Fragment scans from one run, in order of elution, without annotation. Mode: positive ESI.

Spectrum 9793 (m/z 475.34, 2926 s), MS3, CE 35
[(199.085 9) | (227.063 69) | (249.133 12) | (326.107 100) | (378.086 2) | (457.260 6)]

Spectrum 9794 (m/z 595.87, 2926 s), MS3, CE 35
[(217.057 3) | (244.997 5) | (295.097 5) | (316.153 3) | (326.172 8) | (363.700 3) | (374.713 3) | (394.123 11) | (420.489 2) | (437.182 6) | (445.930 3) | (465.171 16) | (473.854 24) | (481.960 3) | (482.721 4) | (498.122 4) | (502.874 2) | (510.689 17) | (511.758 4) | (522.452 35) | (532.425 5) | (542.375 4) | (546.373 37) | (547.362 3) | (550.501 3) | (551.356 2) | (560.389 32) | (573.489 5) | (581.882 100) | (582.581 8) | (586.900 17)]

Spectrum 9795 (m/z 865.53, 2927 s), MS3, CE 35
[(621.454 4) | (702.668 5) | (718.592 3) | (820.665 4) | (821.679 2) | (837.650 100) | (848.628 5)]

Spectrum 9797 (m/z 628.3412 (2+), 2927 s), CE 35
[(475.341 51) | (540.201 2) | (553.803 10) | (603.372 12) | (653.430 17) | (781.482 100) | (1007.457 4) | (1106.665 24)]

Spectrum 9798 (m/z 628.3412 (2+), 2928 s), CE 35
[(475.235 55) | (476.292 4) | (553.806 13) | (603.328 12) | (604.426 2) | (653.438 15) | (654.518 3) | (781.490 100) | (782.456 14) | (1007.530 6) | (1106.557 20) | (1107.720 5)]

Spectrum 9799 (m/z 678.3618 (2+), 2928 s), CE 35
[(326.255 2) | (491.289 17) | (546.316 7) | (550.407 11) | (581.943 7) | (595.881 100) | (621.422 24) | (735.452 21) | (806.426 9) | (865.527 45) | (866.636 2) | (1091.622 13) | (1190.624 4)]

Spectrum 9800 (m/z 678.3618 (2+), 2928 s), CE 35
[(491.311 15) | (492.317 3) | (546.498 6) | (550.399 8) | (551.498 2) | (582.133 7) | (596.048 100) | (597.189 3) | (621.390 22) | (622.419 6) | (669.657 3) | (735.422 18) | (736.452 5) | (806.372 7) | (807.359 3) | (865.564 35) | (866.585 13) | (1091.635 10) | (1092.714 5) | (1190.761 3)]

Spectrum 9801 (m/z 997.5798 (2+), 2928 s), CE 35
[(441.355 6) | (534.287 7) | (731.218 5) | (742.495 5) | (843.468 22) | (844.443 5) | (859.814 6) | (873.885 7) | (882.797 59) | (898.739 11) | (899.777 6) | (900.434 12) | (930.644 6) | (939.307 100) | (1094.728 22) | (1095.768 7) | (1096.599 10) | (1151.760 32) | (1152.843 14) | (1252.737 12) | (1253.713 5) | (1264.846 9) | (1265.980 7) | (1460.949 24) | (1461.948 11) | (1553.848 23) | (1554.899 16) | (1590.043 5) | (1935.277 6) | (1959.185 10) | (1961.430 7) | (1968.073 18) | (1977.712 12) | (1988.539 11) | (1989.378 7) | (1993.255 15)]

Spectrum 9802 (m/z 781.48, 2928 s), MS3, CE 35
[(314.101 2) | (342.262 5) | (359.286 3) | (427.466 5) | (455.416 20) | (472.431 4) | (554.400 7) | (566.451 4) | (583.354 37) | (623.233 6) | (650.649 3) | (651.428 10) | (654.449 5) | (664.413 3) | (665.463 6) | (666.582 2) | (682.501 100) | (684.585 6) | (736.367 5) | (737.713 2) | (753.587 61) | (763.684 13) | (764.467 70)]

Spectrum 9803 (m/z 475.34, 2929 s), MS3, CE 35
[(199.083 6) | (227.069 61) | (249.159 12) | (326.153 100) | (429.167 3) | (457.133 13)]

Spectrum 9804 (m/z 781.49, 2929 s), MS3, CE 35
[(314.132 5) | (342.245 13) | (359.175 3) | (427.261 6) | (453.321 3) | (455.371 25) | (472.438 4) | (486.308 3) | (509.467 2) | (540.519 2) | (554.359 5) | (566.406 3) | (583.477 41) | (608.467 3) | (623.283 11) | (651.349 19) | (653.411 4) | (654.527 8) | (664.569 2) | (665.564 2) | (666.462 2) | (668.642 4) | (670.410 3) | (682.444 100) | (684.345 4) | (736.521 9) | (753.505 74) | (763.627 18) | (764.475 66)]

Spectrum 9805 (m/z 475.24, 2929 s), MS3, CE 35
[(150.028 3) | (199.189 14) | (227.035 71) | (249.120 7) | (326.202 100) | (344.164 2) | (388.325 2) | (429.303 4) | (457.232 12)]

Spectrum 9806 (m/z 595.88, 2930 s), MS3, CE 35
[(217.227 4) | (226.996 4) | (244.185 2) | (295.112 9) | (315.567 2) | (316.240 2) | (326.267 6) | (394.300 10) | (437.087 6) | (438.364 4) | (453.207 3) | (459.987 3) | (464.765 4) | (465.383 17) | (471.226 3) | (472.897 4) | (473.790 7) | (482.300 6) | (498.009 3) | (501.963 2) | (510.914 12) | (511.948 9) | (522.395 36) | (532.525 7) | (538.318 5) | (542.398 3) | (546.429 36) | (547.521 5) | (550.425 7) | (560.300 31) | (570.434 2) | (573.124 2) | (581.907 100) | (582.646 5) | (583.985 2) | (586.973 15)]

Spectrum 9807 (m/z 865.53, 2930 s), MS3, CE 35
[(593.550 2) | (820.652 3) | (837.553 100) | (848.448 5)]

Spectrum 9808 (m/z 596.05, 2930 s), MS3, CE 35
[(217.186 3) | (245.062 5) | (294.944 4) | (326.217 4) | (394.174 8) | (399.938 4) | (437.354 8) | (438.101 2) | (448.640 5) | (465.283 15) | (466.429 4) | (471.428 4) | (472.879 6) | (474.117 22) | (482.275 5) | (497.703 7) | (499.522 3) | (511.296 12) | (512.381 3) | (522.503 30) | (525.058 3) | (532.303 5) | (542.227 2) | (546.485 35) | (547.396 4) | (550.453 4) | (560.562 26) | (562.244 2) | (582.074 100) | (586.989 4)]

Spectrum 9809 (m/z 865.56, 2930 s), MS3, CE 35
[(593.470 2) | (621.417 3) | (718.454 4) | (820.467 3) | (837.534 100) | (838.648 4) | (848.478 6)]

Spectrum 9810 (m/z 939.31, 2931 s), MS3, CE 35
[(410.338 14) | (454.017 18) | (601.528 14) | (614.808 15) | (638.935 19) | (672.457 36) | (673.158 15) | (711.959 18) | (719.498 15) | (729.308 38) | (744.340 14) | (745.448 14) | (755.975 16) | (756.752 20) | (769.563 13) | (779.519 16) | (781.663 28) | (784.453 27) | (788.385 13) | (793.777 18) | (809.244 25) | (810.699 25) | (812.651 51) | (824.550 47) | (841.103 49) | (848.960 17) | (857.637 90) | (860.818 17) | (873.903 30) | (874.926 31) | (882.773 100) | (883.747 42) | (901.295 19) | (921.610 29) | (925.324 100) | (930.493 34)]

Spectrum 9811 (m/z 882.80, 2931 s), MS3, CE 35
[(405.039 13) | (408.998 17) | (410.252 15) | (481.544 14) | (495.242 19) | (566.271 36) | (601.261 28) | (617.792 23) | (626.048 34) | (634.681 23) | (671.563 20) | (672.473 24) | (711.502 13) | (719.747 18) | (731.874 55) | (732.732 13) | (736.168 13) | (744.523 28) | (753.834 66) | (759.874 21) | (771.356 22) | (773.241 16) | (776.486 38) | (777.797 41) | (784.955 63) | (794.831 18) | (809.724 48) | (818.339 27) | (826.437 56) | (831.538 29) | (843.363 16) | (861.210 29) | (864.391 15) | (868.603 100) | (869.367 27) | (873.656 17)]

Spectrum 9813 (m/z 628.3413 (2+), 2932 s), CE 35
[(475.265 49) | (553.767 11) | (603.384 14) | (653.421 16) | (781.461 100) | (908.483 2) | (1007.568 6) | (1106.061 2) | (1106.667 22)]

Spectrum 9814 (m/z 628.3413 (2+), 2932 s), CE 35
[(475.270 54) | (476.249 3) | (540.198 3) | (553.838 10) | (603.317 11) | (653.424 13) | (781.504 100) | (782.566 14) | (1007.462 5) | (1106.564 22) | (1107.643 4)]

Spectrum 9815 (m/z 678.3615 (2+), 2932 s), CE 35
[(326.141 2) | (491.265 20) | (546.381 7) | (550.388 10) | (581.902 9) | (595.857 100) | (596.498 5) | (621.417 28) | (669.485 2) | (735.365 23) | (806.376 8) | (865.537 45) | (866.631 2) | (1091.688 13) | (1190.697 3)]

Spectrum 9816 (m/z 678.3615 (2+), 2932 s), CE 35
[(326.275 2) | (491.317 13) | (492.335 3) | (546.355 3) | (550.422 7) | (582.062 8) | (596.061 100) | (621.434 19) | (622.492 5) | (669.375 3) | (735.385 16) | (736.506 5) | (806.453 7) | (865.552 29) | (866.559 13) | (1091.679 9) | (1092.643 4) | (1190.676 2)]

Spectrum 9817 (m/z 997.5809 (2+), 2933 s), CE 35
[(441.354 5) | (534.290 6) | (730.517 11) | (731.592 4) | (742.474 7) | (826.400 5) | (843.458 25) | (844.617 5) | (859.805 9) | (873.535 4) | (874.242 5) | (882.805 70) | (898.705 13) | (899.848 4) | (900.496 13) | (925.140 8) | (930.391 5) | (939.289 100) | (940.207 6) | (1094.722 17) | (1095.743 9) | (1096.637 9) | (1151.721 37) | (1152.766 17) | (1252.833 13) | (1253.721 6) | (1264.747 14) | (1265.836 5) | (1460.924 27) | (1461.967 16) | (1553.848 26) | (1554.990 15) | (1961.293 5) | (1967.739 15) | (1969.298 31) | (1985.157 5)]

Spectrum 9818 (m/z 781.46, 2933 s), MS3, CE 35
[(314.177 4) | (342.239 7) | (355.284 2) | (409.386 2) | (427.387 6) | (453.219 2) | (455.240 16) | (473.420 3) | (526.450 2) | (552.402 3) | (554.497 7) | (555.599 3) | (566.379 4) | (583.486 40) | (608.322 3) | (623.269 7) | (651.368 15) | (654.603 9) | (665.161 5) | (666.368 4) | (668.408 4) | (681.922 8) | (682.551 100) | (684.506 4) | (736.476 10) | (737.404 3) | (753.480 58) | (763.589 18) | (764.503 67)]

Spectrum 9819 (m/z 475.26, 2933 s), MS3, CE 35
[(199.052 11) | (227.098 64) | (249.143 16) | (297.825 3) | (326.112 100) | (360.094 4) | (378.092 3) | (457.283 8)]

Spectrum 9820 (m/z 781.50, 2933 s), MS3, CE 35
[(314.183 5) | (342.109 10) | (359.302 3) | (427.385 4) | (440.765 2) | (455.393 28) | (472.429 2) | (473.467 3) | (486.424 2) | (542.393 2) | (554.411 8) | (559.500 2) | (566.195 7) | (583.460 50) | (623.137 3) | (651.327 20) | (653.436 6) | (654.501 7) | (664.418 4) | (666.635 3) | (668.406 6) | (670.495 4) | (681.704 5) | (682.518 100) | (684.414 3) | (719.461 2) | (736.614 15) | (753.497 72) | (763.693 22) | (764.456 71)]

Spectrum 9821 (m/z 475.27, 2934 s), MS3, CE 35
[(149.976 2) | (199.173 7) | (227.084 64) | (249.163 9) | (298.020 4) | (326.197 100) | (388.145 3) | (457.215 7)]

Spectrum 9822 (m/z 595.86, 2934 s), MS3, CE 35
[(217.142 5) | (245.088 8) | (295.006 4) | (318.202 2) | (321.249 2) | (326.280 10) | (394.089 11) | (409.374 4) | (437.248 8) | (448.796 3) | (459.084 2) | (465.204 8) | (471.353 10) | (473.796 7) | (481.590 4) | (497.033 4) | (508.453 3) | (510.885 4) | (511.920 7) | (522.421 33) | (532.457 7) | (546.334 34) | (547.243 4) | (550.250 7) | (552.866 2) | (560.419 34) | (570.326 6) | (573.760 6) | (581.969 100) | (587.030 15)]

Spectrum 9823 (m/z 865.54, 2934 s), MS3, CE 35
[(621.426 4) | (718.420 4) | (820.648 5) | (837.633 100) | (847.686 3) | (848.497 3)]

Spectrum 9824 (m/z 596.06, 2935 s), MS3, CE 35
[(227.087 4) | (245.154 5) | (267.259 4) | (295.117 13) | (316.054 5) | (318.213 5) | (326.195 6) | (327.209 3) | (349.288 3) | (363.837 5) | (394.191 19) | (420.228 4) | (437.319 9) | (465.073 15) | (466.247 5) | (471.079 7) | (473.589 17) | (474.459 3) | (482.452 3) | (497.185 8) | (498.244 5) | (503.364 5) | (511.142 11) | (512.315 5) | (522.396 70) | (523.055 16) | (533.144 3) | (538.377 3) | (539.130 5) | (546.606 51) | (547.662 7) | (550.530 3) | (560.547 37) | (581.872 100) | (582.522 53) | (587.105 10)]

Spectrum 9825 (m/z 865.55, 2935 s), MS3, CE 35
[(621.547 7) | (820.691 3) | (837.531 100) | (848.495 5)]

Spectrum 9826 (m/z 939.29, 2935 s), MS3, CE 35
[(523.076 10) | (625.545 20) | (626.412 10) | (654.611 14) | (672.016 23) | (672.887 18) | (681.540 14) | (719.516 49) | (738.491 24) | (748.058 11) | (776.592 14) | (784.616 16) | (788.808 36) | (810.594 32) | (812.836 25) | (826.230 30) | (830.786 12) | (833.586 12) | (839.643 18) | (840.970 67) | (844.425 14) | (857.315 44) | (864.614 13) | (865.682 16) | (869.315 11) | (873.586 18) | (874.512 33) | (875.234 92) | (882.465 100) | (883.139 44) | (883.984 26) | (916.842 64) | (917.843 25) | (921.677 14) | (925.075 49) | (925.729 40)]

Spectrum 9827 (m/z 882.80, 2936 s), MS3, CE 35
[(444.217 20) | (484.404 14) | (523.460 18) | (547.528 27) | (577.535 14) | (598.564 16) | (607.349 16) | (615.361 15) | (616.776 33) | (719.371 52) | (720.663 21) | (732.130 42) | (740.172 20) | (744.332 63) | (745.212 18) | (753.976 34) | (769.179 18) | (770.767 37) | (775.730 34) | (784.753 89) | (792.587 28) | (804.511 28) | (817.124 54) | (818.217 39) | (818.865 30) | (822.579 16) | (824.582 100) | (825.923 78) | (826.885 21) | (834.708 18) | (848.509 17) | (859.913 63) | (860.608 28) | (864.723 46) | (868.616 44) | (869.256 75)]

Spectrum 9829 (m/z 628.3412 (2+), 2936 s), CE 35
[(475.254 54) | (476.238 3) | (539.996 3) | (553.775 9) | (603.323 12) | (653.450 15) | (716.378 2) | (781.479 100) | (782.498 14) | (1007.483 6) | (1106.581 23) | (1107.606 4)]

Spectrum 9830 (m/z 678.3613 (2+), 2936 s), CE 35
[(326.193 2) | (491.292 15) | (492.386 3) | (546.475 6) | (550.387 10) | (551.419 3) | (582.116 8) | (596.096 100) | (597.358 2) | (621.448 22) | (622.515 5) | (669.571 3) | (735.365 18) | (736.488 6) | (806.398 6) | (807.545 3) | (865.521 29) | (866.615 14) | (1091.670 7) | (1092.777 5) | (1190.675 2)]

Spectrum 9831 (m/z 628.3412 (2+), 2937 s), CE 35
[(475.245 46) | (476.250 10) | (540.293 3) | (553.944 14) | (603.328 12) | (604.386 3) | (653.436 13) | (654.485 5) | (781.494 100) | (782.517 37) | (1007.479 4) | (1008.621 2) | (1106.555 24) | (1107.600 11)]

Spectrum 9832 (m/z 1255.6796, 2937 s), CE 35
[(583.386 3) | (682.437 3) | (781.533 26) | (908.572 3) | (1007.690 2) | (1057.543 100) | (1106.584 26) | (1237.595 2)]

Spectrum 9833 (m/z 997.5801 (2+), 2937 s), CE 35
[(441.326 5) | (534.285 8) | (730.631 6) | (742.455 5) | (843.455 19) | (844.408 5) | (859.719 10) | (868.474 4) | (874.000 4) | (874.817 4) | (882.773 62) | (898.617 15) | (899.860 6) | (900.539 10) | (930.405 5) | (939.284 100) | (1094.784 16) | (1095.870 8) | (1096.651 7) | (1097.424 6) | (1151.780 39) | (1152.922 11) | (1252.810 14) | (1253.926 4) | (1264.779 10) | (1265.908 6) | (1461.043 26) | (1462.119 12) | (1553.854 25) | (1555.001 16) | (1794.531 4) | (1923.443 5) | (1924.089 13) | (1936.368 9) | (1953.084 5) | (1984.898 6)]

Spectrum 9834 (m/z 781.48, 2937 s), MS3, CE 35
[(342.292 8) | (359.183 3) | (427.370 4) | (440.141 4) | (455.331 12) | (472.379 4) | (473.392 4) | (540.711 2) | (554.414 4) | (566.289 6) | (583.488 32) | (615.142 2) | (623.360 4) | (651.463 16) | (653.597 4) | (654.608 6) | (665.506 5) | (668.540 3) | (682.475 100) | (684.379 4) | (736.447 10) | (737.555 3) | (753.500 57) | (763.652 18) | (764.458 59)]

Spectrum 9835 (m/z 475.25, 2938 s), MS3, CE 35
[(199.057 6) | (227.023 49) | (249.185 11) | (298.035 4) | (326.186 100) | (378.394 3) | (429.103 3) | (457.315 8)]

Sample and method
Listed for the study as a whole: food metagenome, blank sample
Mass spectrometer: LTQ-FT (Thermo Fisher Scientific)
Sample: organism: food metagenome; food: Cheeses (processed)
Study: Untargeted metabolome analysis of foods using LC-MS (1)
